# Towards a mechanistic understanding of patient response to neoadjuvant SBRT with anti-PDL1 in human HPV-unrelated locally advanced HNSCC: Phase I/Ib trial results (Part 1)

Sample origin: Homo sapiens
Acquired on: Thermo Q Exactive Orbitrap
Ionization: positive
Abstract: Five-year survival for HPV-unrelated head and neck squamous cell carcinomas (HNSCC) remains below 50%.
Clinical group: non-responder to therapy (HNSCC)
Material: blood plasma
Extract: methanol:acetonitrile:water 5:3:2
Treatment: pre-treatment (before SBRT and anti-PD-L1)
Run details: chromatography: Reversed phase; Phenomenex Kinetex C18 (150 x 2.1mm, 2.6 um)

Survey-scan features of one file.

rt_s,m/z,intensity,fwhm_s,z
75,94.547,4.7e4,41,-
75,168.123,2.7e4,3,-
75,109.065,2.6e4,5,-
75,155.975,2.5e4,10,-
75,169.097,2.4e4,4,-
75,115.070,2.0e4,3,-
76,131.070,2.8e4,3,-
76,595.135,2.4e4,7,-
76,159.006,2.3e4,5,-
77,128.019,1.2e5,37,-
77,178.086,4.6e4,50,-
77,174.113,2.1e4,5,-
77,149.940,2.7e4,20,-
77,79.019,2.6e5,38,-
77,70.013,1.0e5,46,-
77,109.102,9.0e4,67,-
77,189.043,8.5e4,19,-
77,97.029,4.3e4,52,-
77,185.983,3.0e4,35,-
77,146.060,3.0e4,21,-
77,159.065,2.4e4,5,-
77,158.986,2.1e4,8,-
78,141.959,1.8e5,42,-
78,159.969,1.5e5,40,-
78,131.974,1.4e5,41,-
78,283.263,1.1e5,63,-
78,128.951,9.8e4,42,-
78,209.092,8.2e4,23,-
78,122.020,6.0e4,37,-
78,205.016,3.7e4,19,-
78,97.065,2.8e4,20,-
78,167.977,2.4e4,4,-
78,154.967,2.4e4,8,-
78,132.004,2.4e4,3,-
78,173.066,2.4e4,9,-
78,117.960,2.1e4,3,-
78,73.029,2.1e4,3,-
78,193.122,2.2e4,3,-
79,88.024,2.0e5,37,-
79,110.547,3.6e4,20,-
79,131.049,3.8e4,21,-
80,70.074,4.4e4,20,-
80,198.992,3.3e4,48,-
80,150.014,6.5e4,40,-
80,127.076,6.2e4,46,-
80,192.065,2.8e4,16,-
80,107.071,2.8e4,20,-
80,168.055,2.6e4,5,-
80,164.071,2.3e4,6,-
80,85.085,2.3e4,10,-
80,109.065,2.2e4,4,-
80,180.102,2.1e4,2,-
81,193.065,3.9e4,21,-
81,297.242,3.2e4,24,-
81,129.091,2.6e4,9,-
81,109.029,2.4e4,13,-
81,88.084,1.7e5,22,-
81,533.938,1.0e5,21,-
81,106.095,9.2e4,21,-
81,360.150,5.4e4,40,-
81,245.034,5.2e4,17,-
81,120.981,4.2e4,29,-
81,162.007,3.0e4,3,-
81,165.091,2.6e4,25,-
81,232.154,2.6e4,2,-
81,67.055,2.5e4,12,-
82,100.025,7.7e4,37,-
82,102.971,4.9e4,35,-
82,185.023,2.9e4,19,-
82,122.055,9.6e4,19,-
82,221.060,7.2e4,20,-
82,207.054,4.6e4,18,-
82,117.960,2.8e4,5,-
82,159.065,2.7e4,6,-
82,539.146,2.7e4,5,-
82,130.123,2.4e4,4,-
82,153.055,2.3e4,4,-
82,107.086,2.3e4,8,-
83,133.563,7.4e4,21,-
83,113.050,4.5e4,18,-
83,97.515,2.6e4,12,-
83,137.071,2.6e4,4,-
83,152.036,2.5e4,16,-
83,103.087,2.4e4,8,-
83,101.080,2.4e4,4,-
83,118.035,2.0e4,4,-
83,148.097,1.9e4,3,-
83,189.074,1.9e4,3,-
84,195.061,2.7e4,8,-
84,99.014,2.9e4,8,-
84,138.091,2.8e4,8,-
84,168.055,2.6e4,2,-
85,179.107,2.3e4,9,-
85,225.185,2.7e4,26,-
85,159.102,2.5e4,6,-
85,125.108,2.2e4,5,-
86,128.107,1.3e5,22,-
86,510.862,7.7e4,16,-
86,131.070,2.8e4,14,-
86,162.007,2.4e4,6,-
86,357.066,2.2e4,2,-
86,115.029,2.4e4,7,-
86,536.165,2.3e4,9,-
86,241.179,2.3e4,3,-
86,163.112,2.0e4,4,-
86,109.065,2.2e4,5,-
86,169.097,2.0e4,3,-
87,167.047,4.2e4,21,-
87,168.123,3.5e4,6,-
87,187.133,2.9e4,33,-
87,143.082,2.4e4,5,-
87,227.164,2.3e4,10,-
87,284.266,2.3e4,3,-
87,211.133,2.1e4,3,-
87,155.975,2.5e4,8,-
87,172.206,2.5e4,8,-
87,658.225,2.4e4,3,-
87,117.074,2.3e4,8,-
87,154.967,2.3e4,5,-
87,110.097,2.2e4,3,-
87,89.072,2.8e4,15,-
88,174.112,2.2e4,5,-
88,611.166,2.2e4,6,-
88,157.083,3.0e5,22,-
88,115.076,7.6e4,61,-
88,104.031,2.7e4,3,-
88,167.081,2.6e4,9,-
88,188.128,2.3e4,8,-
88,101.080,2.0e4,3,-
88,81.034,1.8e4,3,-
89,130.967,4.6e4,34,-
89,241.104,4.5e4,43,-
89,173.117,4.0e4,58,-
89,482.153,3.0e4,6,-
89,158.986,2.5e4,12,-
89,137.071,2.3e4,3,-
89,118.032,1.8e4,6,-
89,196.126,3.0e4,25,-
89,184.097,2.8e4,13,-
89,168.102,2.2e4,4,-
89,117.960,2.2e4,2,-
90,208.039,2.8e4,10,-
90,224.067,5.0e4,52,-
90,168.016,2.3e4,7,-
90,183.989,1.9e4,3,-
91,364.370,3.4e4,3,-
91,174.128,3.2e4,14,-
91,174.112,2.3e4,3,-
91,139.982,1.6e5,37,-
92,315.093,6.4e4,52,-
92,120.981,2.3e4,4,-
92,429.089,2.2e4,3,-
92,309.131,2.0e4,4,-
92,169.047,3.8e4,19,-
92,75.101,2.8e4,10,-
92,213.148,2.5e4,23,-
92,225.185,2.4e4,3,-
92,143.081,2.4e4,4,-
93,88.113,3.2e4,11,-
93,121.101,2.8e4,27,-
93,180.102,2.4e4,5,-
93,140.011,2.1e4,3,-
93,182.058,1.9e4,5,-
93,168.123,2.8e4,7,-
93,172.169,2.5e4,29,-
93,162.007,1.9e4,3,-
94,380.010,3.9e4,16,-
94,331.284,3.6e4,24,-
94,284.266,2.4e4,5,-
94,658.740,5.5e4,15,-
94,130.123,2.4e4,8,-
94,128.062,2.2e4,12,-
94,140.071,6.8e4,46,-
94,362.983,3.7e4,15,-
94,137.071,2.6e4,7,-
94,489.883,2.6e4,3,-
94,85.085,2.2e4,2,-
94,536.164,1.9e4,2,-
95,152.128,8.2e4,18,-
95,269.211,5.8e4,58,-
95,138.066,2.9e4,18,-
95,227.164,2.7e4,6,-
95,215.164,2.4e4,5,-
95,162.998,3.3e4,34,-
95,158.118,2.9e4,12,-
95,129.091,2.5e4,11,-
95,221.117,2.5e4,13,-
95,332.119,7.1e4,51,-
95,193.122,2.7e4,7,-
96,364.370,4.3e4,10,-
96,739.755,3.7e4,10,-
96,194.081,2.4e4,9,-
97,164.070,2.4e4,3,-
97,389.111,3.5e5,18,-
97,167.055,2.2e5,57,-
97,480.157,1.8e5,17,-
97,171.993,1.2e5,31,-
97,698.728,1.1e5,14,-
97,176.972,1.0e5,34,-
97,227.200,6.6e4,65,-
97,714.702,6.5e4,15,-
97,674.757,5.3e4,11,-
97,406.138,4.0e4,14,-
97,657.225,3.6e4,3,-
97,482.153,3.5e4,13,-
97,139.087,3.3e4,20,-
97,111.985,3.3e4,41,-
97,309.131,2.6e4,3,-
97,241.179,2.6e4,5,-
97,429.088,2.4e4,6,-
97,75.045,2.3e4,2,-
97,109.522,2.8e4,6,-
97,197.117,2.6e4,12,-
97,107.086,2.0e4,3,-
97,133.101,1.9e4,3,-
98,148.977,6.2e4,37,-
98,359.028,3.2e4,15,-
98,167.977,2.6e4,13,-
98,284.266,2.4e4,4,-
98,179.107,2.1e4,3,-
98,158.961,3.4e5,34,-
98,124.039,3.0e5,50,1
98,199.988,2.4e5,17,-
98,186.956,1.1e5,32,-
98,390.111,1.0e5,14,-
98,137.987,9.9e4,17,-
98,391.108,6.5e4,11,-
98,114.972,6.1e4,38,-
98,169.977,6.0e4,16,-
98,235.071,5.1e4,11,-
98,287.149,4.2e4,49,-
98,211.169,3.6e4,30,-
98,536.164,3.3e4,3,-
98,201.148,3.0e4,26,-
98,489.883,3.0e4,5,-
98,611.167,2.8e4,4,-
98,584.205,2.8e4,3,-
98,180.102,2.8e4,4,-
98,225.185,2.6e4,5,-
98,185.081,2.6e4,6,-
98,294.101,2.3e4,2,-
98,207.033,4.0e4,21,-
98,109.076,2.2e4,4,-
98,156.966,2.0e4,3,-
99,121.040,2.5e4,3,-
99,157.086,2.0e4,2,-
99,730.743,3.8e4,11,-
99,356.384,1.5e5,12,-
99,669.702,2.8e4,7,-
100,298.081,8.1e4,51,-
100,481.157,7.9e4,10,-
100,347.378,7.5e4,3,-
100,722.708,4.0e4,7,-
100,392.394,3.7e4,6,-
100,682.750,3.5e4,12,-
100,190.993,3.4e4,16,-
100,184.097,2.9e4,10,-
100,447.099,2.6e4,3,-
100,194.117,1.1e5,3,-
100,699.864,6.3e4,7,-
100,170.045,4.2e4,11,-
100,712.752,4.0e4,10,-
100,702.750,3.7e4,11,-
100,165.091,3.1e4,10,-
100,595.135,2.8e4,7,-
100,94.547,2.4e4,3,-
100,109.023,2.3e4,2,-
100,71.050,2.2e4,4,-
100,264.090,2.2e4,4,-
100,731.703,7.7e4,6,-
100,667.175,4.6e4,9,-
100,355.364,4.0e4,3,-
100,348.395,3.9e4,9,-
100,164.070,2.7e4,2,-
100,121.101,2.7e4,4,-
100,182.058,2.6e4,3,-
100,104.031,2.3e4,3,-
101,84.081,3.7e5,25,-
101,129.055,2.2e5,17,-
101,759.696,7.6e4,4,-
101,129.102,4.1e4,3,-
101,144.138,3.6e4,49,-
101,154.123,2.3e4,3,-
101,188.128,2.2e4,4,-
101,214.089,1.7e5,2,-
101,634.251,6.2e4,6,-
101,151.099,4.9e4,2,-
101,269.247,3.5e4,13,-
101,94.066,3.4e4,10,-
101,117.091,1.8e5,3,-
101,641.737,8.2e4,5,-
101,363.387,4.4e4,3,-
101,153.055,3.4e4,3,-
101,201.076,2.2e4,3,-
102,135.102,2.4e5,18,-
102,657.816,8.3e4,6,-
102,167.082,3.6e4,7,-
102,84.058,2.0e5,3,-
102,539.867,1.7e5,3,-
102,305.086,1.5e5,2,-
102,243.099,1.4e5,2,-
102,522.840,9.9e4,1,-
102,120.081,8.0e4,4,-
102,748.869,7.7e4,2,-
102,673.847,6.9e4,3,-
102,596.766,6.1e4,2,-
102,586.805,6.1e4,2,-
102,631.379,5.6e4,4,-
102,232.154,5.1e4,5,-
102,594.156,4.6e4,7,-
102,209.154,3.3e4,29,-
102,237.221,3.1e4,32,-
102,318.959,3.6e5,3,1
102,233.055,3.4e5,3,-
102,661.839,1.0e5,9,-
102,192.054,8.7e4,2,-
102,186.076,6.5e4,7,-
102,554.755,6.3e4,1,-
102,632.241,5.7e4,2,-
102,155.799,5.2e4,2,-
102,614.368,4.6e4,3,-
102,520.139,4.0e4,5,-
103,674.808,2.8e5,3,-
103,646.801,2.6e5,2,-
103,622.997,2.3e5,2,-
103,640.795,2.2e5,2,-
103,401.994,1.8e5,2,-
103,95.061,8.4e4,5,-
103,317.951,8.1e4,2,-
103,403.853,8.0e4,3,-
103,689.806,7.8e4,4,-
103,571.758,6.4e4,3,-
103,69.560,6.0e4,2,-
103,569.778,5.5e4,2,-
103,615.192,5.1e4,2,-
103,342.959,5.0e4,2,-
103,150.091,2.9e4,3,-
103,185.128,1.6e5,2,-
103,374.098,3.9e4,17,-
103,147.065,3.5e5,2,-
103,633.752,2.6e5,6,-
103,368.393,1.1e5,2,-
103,940.632,1.1e5,3,-
103,261.131,1.0e5,1,-
103,444.857,6.5e4,3,-
103,670.814,4.5e4,4,-
104,261.144,3.3e5,1,-
104,355.070,2.1e5,22,1
104,359.903,1.9e5,2,2
104,130.065,1.7e5,1,-
104,625.761,1.2e5,3,-
104,195.113,1.2e5,1,-
104,143.073,1.2e5,1,-
104,687.865,1.1e5,5,-
104,124.051,9.7e4,2,-
104,182.069,9.0e4,1,-
104,203.081,7.2e4,1,-
104,677.782,7.1e4,3,-
104,338.087,6.2e4,1,-
104,150.128,5.6e4,3,-
104,292.913,5.2e4,7,-
104,85.068,4.8e4,2,-
104,463.130,3.2e5,22,1
104,375.878,3.1e5,2,-
104,237.087,2.9e5,2,-
104,223.118,2.2e5,1,-
104,231.120,2.0e5,2,-
104,445.120,2.0e5,39,-
104,328.233,1.9e5,1,-
104,219.123,1.7e5,3,-
104,388.405,1.7e5,2,-
104,115.076,1.7e5,3,-
104,304.175,1.6e5,4,-
104,133.086,1.3e5,2,-
104,137.988,1.3e5,3,-
104,702.212,1.1e5,4,1
104,299.061,1.1e5,65,-
104,215.128,9.6e4,67,-
104,537.149,9.4e4,3,-
104,271.226,8.7e4,65,-
104,698.727,8.5e4,1,-
104,81.071,8.4e4,3,-
104,244.154,6.5e4,1,-
104,199.180,6.4e4,5,-
104,98.061,6.2e4,66,-
104,538.147,6.2e4,2,-
104,287.149,5.3e4,2,-
104,739.758,5.3e4,2,-
104,391.108,5.1e4,2,-
104,214.122,4.7e4,21,-
104,127.112,4.2e4,2,-
104,83.040,3.6e4,5,-
104,150.055,3.6e4,2,-
104,158.118,3.3e5,2,-
104,162.055,2.6e5,1,-
104,295.129,2.4e5,1,-
104,135.102,2.4e5,2,-
104,158.003,2.2e5,3,-
104,179.128,1.8e5,2,-
104,199.097,1.2e5,2,-
